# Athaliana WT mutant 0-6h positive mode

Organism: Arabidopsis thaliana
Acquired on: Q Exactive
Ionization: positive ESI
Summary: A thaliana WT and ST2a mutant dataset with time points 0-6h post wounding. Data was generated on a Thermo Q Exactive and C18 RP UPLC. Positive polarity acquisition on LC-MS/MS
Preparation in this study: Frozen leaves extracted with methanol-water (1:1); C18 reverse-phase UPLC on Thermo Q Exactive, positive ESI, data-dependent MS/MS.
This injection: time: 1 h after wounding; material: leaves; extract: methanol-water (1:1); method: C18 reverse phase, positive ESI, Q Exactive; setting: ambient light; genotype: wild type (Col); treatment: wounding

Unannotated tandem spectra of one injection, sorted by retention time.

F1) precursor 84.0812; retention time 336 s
84.0812 212
71.9845 95
59.9775 103
59.9703 109
56.0501 999

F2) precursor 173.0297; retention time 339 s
173.0300 30
150.0141 893
149.9401 37
145.0350 23
132.0035 181
131.9742 13
131.9296 18
126.9982 10
122.0193 999
108.9879 15
104.0089 62
99.0036 456
97.0079 93
90.9035 60
80.9931 120
78.9975 100
72.9377 13
60.9871 102
56.9655 10

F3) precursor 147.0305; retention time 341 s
147.0307 60
142.0253 110
124.0150 999
123.9644 117
122.0193 45
106.0045 21
102.0455 23
99.0637 31
99.0036 21
97.0079 174
91.0546 17
88.0300 26
87.0268 14
83.0689 38
78.9975 125
65.0062 34
64.9278 86
62.0146 23
61.0112 49
60.9871 122
56.0582 80
55.0548 64

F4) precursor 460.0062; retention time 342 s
350.9720 26
332.9613 233
314.9506 29
280.0524 28
262.0414 201
253.0047 39
244.0308 49
237.0280 21
228.0359 59
219.0175 23
204.0364 20
192.9838 32
177.0066 101
174.9733 34
158.9963 147
140.0014 26
134.9964 103
128.9859 22
116.9860 436
110.9755 19
98.9756 999
56.9654 200

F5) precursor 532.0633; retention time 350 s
334.0986 266
316.0883 709
308.0655 63
300.0934 88
290.0538 55
276.0936 123
258.0829 646
242.0516 105
240.0725 93
231.0721 44
224.0414 56
216.0856 39
212.0954 58
120.9632 48
119.9190 40
118.9474 120
116.9860 125
102.9528 71
98.9756 252
88.9372 108
84.9601 102
56.9654 999

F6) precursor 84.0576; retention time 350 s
84.0561 999
59.8899 14
56.0500 176
51.9959 14

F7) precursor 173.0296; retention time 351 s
173.0299 51
150.0140 873
149.9402 20
145.0351 32
132.0477 15
132.0035 182
131.9742 13
126.9983 10
122.0193 999
120.0236 17
104.0089 55
99.0036 495
97.0079 124
90.9036 41
80.9931 80
78.9975 79
72.9377 10
60.9870 78

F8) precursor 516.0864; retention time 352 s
436.1425 409
318.1213 291
316.0879 138
312.1107 220
300.1108 527
292.0880 999
276.1106 122
274.0899 576
274.0775 150
260.1160 876
256.0794 160
242.1054 601
240.1023 273
216.1440 142
198.1335 85
196.1179 497
194.1023 362
188.1130 80
180.0868 222
170.1023 99
131.0188 94
77.0088 76

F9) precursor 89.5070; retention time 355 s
72.0813 289
72.0449 999
71.0690 126
55.0549 173

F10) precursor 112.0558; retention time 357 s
112.0591 27
100.0246 104
98.0075 165
95.0129 28
89.0400 202
89.0024 999
84.0812 31
84.0560 36
80.0348 119
79.9971 41
70.9423 64
70.0656 210
69.0452 36
67.0548 34
60.0450 30
59.9309 34
58.9614 50
56.9654 59

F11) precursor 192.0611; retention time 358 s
169.0345 32
151.0349 88
146.0296 177
140.9821 16
128.0193 999
123.9643 64
123.0140 50
118.0349 116
110.0087 97
105.0035 366
100.0246 480
91.0546 15
86.9931 292
84.9607 12
82.0142 109
75.0244 12
68.9827 205
68.9527 19
64.9278 24
61.0112 19

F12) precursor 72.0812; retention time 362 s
72.0813 999
57.0579 160
56.0500 10
55.0549 430
53.0392 12

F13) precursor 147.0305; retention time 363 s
147.0306 76
142.0253 116
124.0150 999
123.9644 142
122.0192 32
105.9540 18
102.0455 23
99.0638 20
99.0036 31
97.0079 190
91.0546 21
88.0300 30
87.0267 13
84.0450 13
83.0690 26
78.9975 151
65.0061 29
64.9278 148
61.0112 40
60.9871 87
56.0582 66
55.0548 57

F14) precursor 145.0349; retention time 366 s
145.0349 24
122.0193 999
121.9662 110
104.0088 37
103.9559 11
99.0036 23
97.0079 155
93.0368 19
80.9931 18
78.9975 197
75.0265 30
62.9296 102
60.9871 235

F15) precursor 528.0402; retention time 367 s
487.0144 22
360.9829 35
342.9722 221
332.9613 86
324.9614 35
316.9846 35
305.0260 55
298.9732 20
289.0487 45
237.0277 27
231.0437 46
219.0171 27
213.0332 33
177.0068 27
158.9962 40
134.9964 42
130.0651 999
116.9860 174
103.0545 36
98.9757 387
97.9375 64
56.9654 137

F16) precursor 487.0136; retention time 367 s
360.9826 15
342.9723 123
332.9612 55
324.9620 16
316.9844 15
305.0263 32
289.0488 37
255.0440 18
237.0278 16
231.0438 38
219.0173 18
213.0333 31
177.0067 25
174.9734 17
158.9962 35
134.9963 37
130.0651 999
116.9860 150
103.0545 37
98.9757 371
97.9375 62
56.9654 148

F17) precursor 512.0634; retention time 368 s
428.0310 22
391.0804 22
316.9838 73
301.0070 37
282.9957 36
257.0764 22
230.0658 46
221.0501 30
206.0658 32
188.0553 39
177.0062 23
161.0293 58
158.9958 89
155.0187 34
143.0187 113
134.9959 71
131.0186 23
130.0651 999
119.0190 133
116.9856 55
103.0545 26
101.0086 88

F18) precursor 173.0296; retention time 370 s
173.0292 351
161.0470 37
156.0679 32
155.0602 13
150.0140 830
149.9403 14
146.0599 17
146.0183 16
145.0351 40
133.0522 25
132.0035 176
129.0573 120
122.0193 999
104.0088 64
102.0466 22
99.0036 511
97.0079 137
90.9035 25
80.9931 92
78.9975 100
60.9870 81
56.9654 25

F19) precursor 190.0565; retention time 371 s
175.0249 182
169.0344 73
151.0352 78
147.0633 44
146.0598 366
146.0296 173
132.0444 37
130.0651 84
129.0573 30
128.0496 42
128.0192 999
123.9642 145
123.0140 31
118.0350 114
110.0088 112
105.0035 306
100.0246 454
86.9931 361
82.0142 112
68.9827 183
68.9526 34
64.9278 47

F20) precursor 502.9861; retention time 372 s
346.0361 33
250.9662 41
244.0049 29
234.9901 54
220.0050 35
201.9946 91
190.9458 48
174.9686 35
162.9684 40
158.9738 64
156.0677 81
155.0600 82
148.9353 117
146.0599 29
144.9580 56
137.0596 142
132.9581 113
130.0650 999
103.0544 36
90.9480 44
85.0288 40
72.9376 68

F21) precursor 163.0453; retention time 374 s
163.0455 351
140.0296 999
139.9819 28
138.0340 82
131.0491 87
122.0193 69
120.0237 13
116.9663 26
107.0706 14
103.0545 116
97.0079 41
95.0496 21
91.0546 14
89.0601 34
80.9456 19
78.9974 21
60.9871 25
57.0705 44
56.9655 17
55.0548 30

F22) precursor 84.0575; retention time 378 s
84.0561 999
67.0296 13
56.0501 156
50.9219 8

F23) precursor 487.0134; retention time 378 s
480.9201 17
391.8506 17
342.9723 94
332.9612 35
308.1127 68
289.0488 21
262.1068 127
244.0963 100
231.0437 26
177.0068 22
158.9961 29
158.0598 39
134.9964 17
130.0651 999
118.0651 35
116.9860 116
103.0546 42
98.9757 195
97.9375 31
85.0289 30
69.0341 25
56.9654 99

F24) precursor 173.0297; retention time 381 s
173.0299 45
150.0140 896
149.9402 24
145.0351 34
132.0035 205
131.9741 13
126.9981 13
122.0193 999
104.0088 53
99.0035 504
97.0079 128
90.9035 41
80.9931 94
78.9975 97
60.9870 87

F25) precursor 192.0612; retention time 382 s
169.0455 13
169.0343 38
157.1085 13
151.0350 96
146.0296 197
128.0193 999
123.9644 53
123.0403 23
123.0139 43
118.0351 101
116.9662 16
110.0089 95
105.0701 20
105.0035 306
100.0247 441
86.9931 325
82.0143 109
68.9827 140
68.9526 27
68.9432 24
64.9277 14
56.9654 20

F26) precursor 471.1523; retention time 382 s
425.1474 371
365.1263 92
346.1318 38
341.1265 59
323.1159 594
305.1051 223
299.0433 65
281.1057 73
281.0327 57
263.0949 119
237.0278 49
219.0173 79
203.9723 32
189.1272 31
158.9963 68
134.9963 102
128.9858 78
116.9860 424
110.9755 61
98.9756 999
84.9602 30
56.9654 367

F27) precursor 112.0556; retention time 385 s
112.0588 36
100.0247 80
98.0076 245
97.0569 26
95.0242 28
89.0400 241
89.0024 999
84.0812 32
84.0560 27
80.0348 218
79.9970 31
78.0135 31
70.9424 57
70.0656 196
69.0452 28
58.9614 64
56.9654 28

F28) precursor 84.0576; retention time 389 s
84.0560 999
73.0486 13
56.0500 200
52.9569 11

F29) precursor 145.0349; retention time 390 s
145.0349 29
140.0295 14
122.0193 999
121.9662 146
104.0087 23
99.0036 31
97.0079 203
93.0370 20
80.9932 15
78.9975 196
75.0266 16
62.9297 110
60.9870 155

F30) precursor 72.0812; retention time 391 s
72.0813 999
57.0579 177
56.0501 10
55.0548 472
53.0392 13

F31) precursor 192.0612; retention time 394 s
169.0453 13
169.0345 40
151.0349 93
151.0242 14
146.0296 156
140.0299 18
128.0193 999
123.9645 36
123.0405 19
123.0139 31
118.0350 118
110.0088 84
105.0702 15
105.0035 318
100.0247 411
92.8961 12
86.9931 290
82.0142 107
68.9827 191
68.9527 39
64.9278 25
56.9654 17

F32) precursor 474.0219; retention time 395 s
355.9775 18
350.9721 24
332.9614 213
314.9509 35
299.0733 26
276.0572 264
258.0462 64
253.0049 34
242.0517 68
219.0170 16
200.0414 17
192.9842 25
177.0067 65
174.9736 27
158.9962 142
140.0016 26
134.9964 106
128.9861 21
116.9860 432
110.9756 25
98.9757 999
56.9654 222

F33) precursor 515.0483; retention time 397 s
355.9768 24
350.9717 32
334.0443 36
332.9613 280
314.9512 33
299.0724 21
294.0678 28
276.0570 228
258.0469 49
242.0517 75
219.0180 19
177.0068 73
174.9735 26
158.9962 102
158.0123 22
140.0018 37
134.9964 102
128.9861 31
116.9860 402
110.9756 33
98.9757 999
56.9654 218

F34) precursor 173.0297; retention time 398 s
173.0299 50
150.0140 901
149.9401 17
145.0350 50
132.0035 168
131.9742 12
126.9982 14
122.0193 999
120.0237 11
104.0088 55
99.0035 454
97.0079 123
90.9036 40
80.9931 91
78.9975 88
60.9870 96

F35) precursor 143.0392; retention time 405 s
138.0342 58
125.0233 240
124.0511 43
120.0236 999
102.0221 59
102.0133 90
98.0604 42
97.0288 187
97.0079 814
91.1081 44
78.9975 359
64.9829 44
60.9871 187
60.9583 179
52.9812 44

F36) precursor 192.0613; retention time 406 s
169.0346 41
163.9843 25
160.0432 26
151.0348 86
148.0755 29
146.0599 29
146.0296 165
140.0297 80
128.0193 999
123.9644 67
123.0139 35
119.9949 35
118.0350 116
110.0088 107
105.0035 307
100.0247 416
86.9931 317
82.0142 132
69.0704 93
68.9827 206
68.9526 35
60.9583 158

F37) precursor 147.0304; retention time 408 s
147.0308 90
142.0252 90
124.0149 999
123.9643 142
122.0193 42
120.0239 20
119.0856 18
119.0494 16
102.0455 17
99.0637 15
99.0035 45
97.0079 189
91.0546 25
83.0689 29
78.9975 120
65.0061 20
64.9278 127
62.0146 15
61.0112 25
60.9870 88
56.0581 48
55.0549 49

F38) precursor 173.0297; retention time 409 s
173.0298 50
150.0140 881
149.9401 18
145.0349 38
132.0035 205
131.9297 11
126.9982 10
122.0193 999
108.9879 11
104.0344 14
104.0088 57
99.0036 497
97.0079 119
90.9036 35
87.1001 11
80.9931 109
78.9975 89
70.0737 22
69.0704 21
67.0548 11
60.9870 104
56.9655 14

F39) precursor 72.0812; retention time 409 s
72.0813 999
57.0579 152
56.0501 10
55.0548 414
53.0392 10

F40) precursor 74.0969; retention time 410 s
74.0970 999
70.9120 6
63.0015 7
57.0704 18
57.0341 32
56.0501 116

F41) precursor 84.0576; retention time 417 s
84.0561 999
77.9549 12
56.0501 225

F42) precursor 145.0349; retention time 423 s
145.0352 38
140.0296 14
122.0193 999
121.9662 161
120.0237 15
104.0089 26
103.9560 18
99.0036 30
97.0079 204
93.0370 13
80.9932 15
78.9975 178
75.0266 15
62.9297 163
60.9871 182

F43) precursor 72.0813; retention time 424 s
72.0813 999
57.0579 172
56.0501 11
55.0548 433
53.0392 14

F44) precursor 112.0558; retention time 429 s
100.0246 221
98.0077 124
89.0400 305
89.0024 999
84.0813 46
84.0561 54
84.0449 44
80.0349 265
79.9972 72
70.9424 85
70.0657 303
67.0548 39
61.0900 27
60.0450 37
59.9309 30
58.9614 69
56.9654 52
55.8917 27

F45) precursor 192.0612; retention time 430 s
169.0343 20
158.9963 18
151.0351 102
146.0297 195
141.0331 17
128.0193 999
123.9646 36
123.0403 33
123.0138 30
118.0350 112
116.9861 27
110.0088 111
105.0035 329
100.0247 388
98.9756 49
86.9931 279
82.0142 136
68.9827 140
68.9527 24
64.9279 19
56.9654 24
55.0549 18

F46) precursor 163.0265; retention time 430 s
157.9944 25
140.0296 999
139.9821 16
138.0340 80
131.0055 128
122.0192 73
122.0004 30
120.9631 20
119.9188 20
116.9662 21
103.0544 18
102.9527 32
99.0117 121
97.9375 57
97.0079 38
90.0064 50
89.0601 18
78.9975 31
62.9905 49
60.9870 24
57.0704 29
56.9654 199

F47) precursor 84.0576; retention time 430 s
84.0561 999
74.9784 14
56.0501 253

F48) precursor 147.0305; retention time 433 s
147.0306 86
142.0253 98
124.0150 999
123.9644 222
122.0193 32
119.0855 21
106.0045 21
105.9541 16
102.0455 21
99.0637 12
99.0035 28
97.0079 157
91.0547 25
83.0689 23
82.9889 12
78.9975 122
65.0062 17
64.9278 251
61.0112 15
60.9871 122
56.0582 56
55.0549 31

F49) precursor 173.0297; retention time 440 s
173.0298 52
150.0140 855
149.9403 24
145.0351 36
132.0035 192
126.9981 18
122.0193 999
110.1046 12
109.1013 11
104.0089 78
99.0036 459
97.0079 99
90.9036 41
80.9931 116
78.9975 86
67.0547 23
60.9871 109

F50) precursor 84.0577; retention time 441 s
84.0561 999
78.9258 14
78.0294 14
66.0378 13
64.9366 13
59.9128 12
56.0500 173

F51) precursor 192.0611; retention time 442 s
169.0456 17
169.0344 35
168.9769 22
159.0959 16
151.0350 100
146.0599 41
146.0296 170
140.0298 16
128.0193 999
123.9645 32
123.0404 24
123.0138 41
118.0349 107
110.0088 90
105.0035 326
100.0246 443
86.9931 297
82.0143 117
68.9827 184
68.9527 36
64.9279 19
56.9655 17

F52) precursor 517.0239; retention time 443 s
506.5516 45
449.4155 47
288.8597 44
237.0278 108
219.0170 106
216.1949 135
216.1857 113
177.0069 46
172.9420 52
160.0755 469
158.9966 85
145.0520 218
134.9965 53
130.0650 999
128.9859 78
117.0574 178
116.9860 230
110.9754 68
103.0546 48
98.9757 499
97.9375 67
56.9654 450

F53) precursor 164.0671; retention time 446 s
164.0703 14
141.0506 67
141.0328 26
140.0295 32
136.0755 17
136.0454 33
123.0404 97
118.0350 378
105.0370 68
100.0246 999
91.0545 11
82.0142 157
77.0060 15
62.9905 13
58.9985 13

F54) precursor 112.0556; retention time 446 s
100.0245 250
98.0075 139
89.0400 348
89.0023 999
80.0348 434
79.9971 86
77.0175 34
70.9423 96
70.0657 300
59.9308 45
58.9614 53
56.9653 99
56.9480 35

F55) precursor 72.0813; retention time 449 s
72.0813 999
57.0579 168
56.0501 14
55.0548 412
55.0184 5
53.0392 9

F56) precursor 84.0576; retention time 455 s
84.0561 999
66.9606 15
56.0501 263
51.0253 18

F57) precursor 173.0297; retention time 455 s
173.0299 62
158.1089 10
150.0140 810
145.0352 60
132.0035 206
131.0854 25
122.0193 999
120.0238 15
104.0088 54
99.0036 507
97.0079 133
93.0370 16
89.0389 14
81.0702 12
80.9931 66
78.9975 97
60.9871 78
56.9654 14

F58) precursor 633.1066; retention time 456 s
365.0649 94
355.0798 59
337.0698 999
326.0415 78
309.0754 61
305.0436 74
294.0517 112
280.0360 64
277.0490 92
276.0410 83
267.0647 59
266.0571 54
252.0412 56
251.0330 85
249.0541 89
248.0462 151
221.0593 106
220.0515 102
193.0643 76
192.0565 119
165.0696 110
164.0617 55

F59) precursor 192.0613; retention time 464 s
169.0344 25
151.0350 134
146.0296 134
140.0296 24
128.0193 999
123.9643 38
123.0403 29
123.0138 29
118.0350 101
110.0088 85
105.0701 19
105.0035 243
100.0246 383
91.0352 11
86.9931 281
82.0143 140
68.9827 179
68.9525 51
68.9432 11
64.9278 16
56.9654 13

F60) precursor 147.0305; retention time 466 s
147.0307 107
142.0253 127
124.0150 999
123.9644 209
122.0192 46
120.0235 14
119.0856 13
106.0045 13
105.9539 12
102.0455 13
99.0637 11
99.0036 35
97.0079 189
91.0546 29
83.0689 18
78.9975 102
65.0061 11
64.9278 177
61.0112 18
60.9871 88
56.0582 30
55.0548 26

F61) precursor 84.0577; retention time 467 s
84.0560 999
75.0649 13
67.0296 17
56.0501 222
54.0048 12

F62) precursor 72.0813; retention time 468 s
72.0813 999
57.0579 147
56.0500 9
55.0548 424
53.0392 11

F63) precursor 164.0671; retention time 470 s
164.0705 11
159.0613 14
141.0506 73
141.0328 27
140.0296 31
136.0453 36
123.0403 116
118.0350 393
105.0371 28
100.0246 999
82.0142 139
58.9984 15
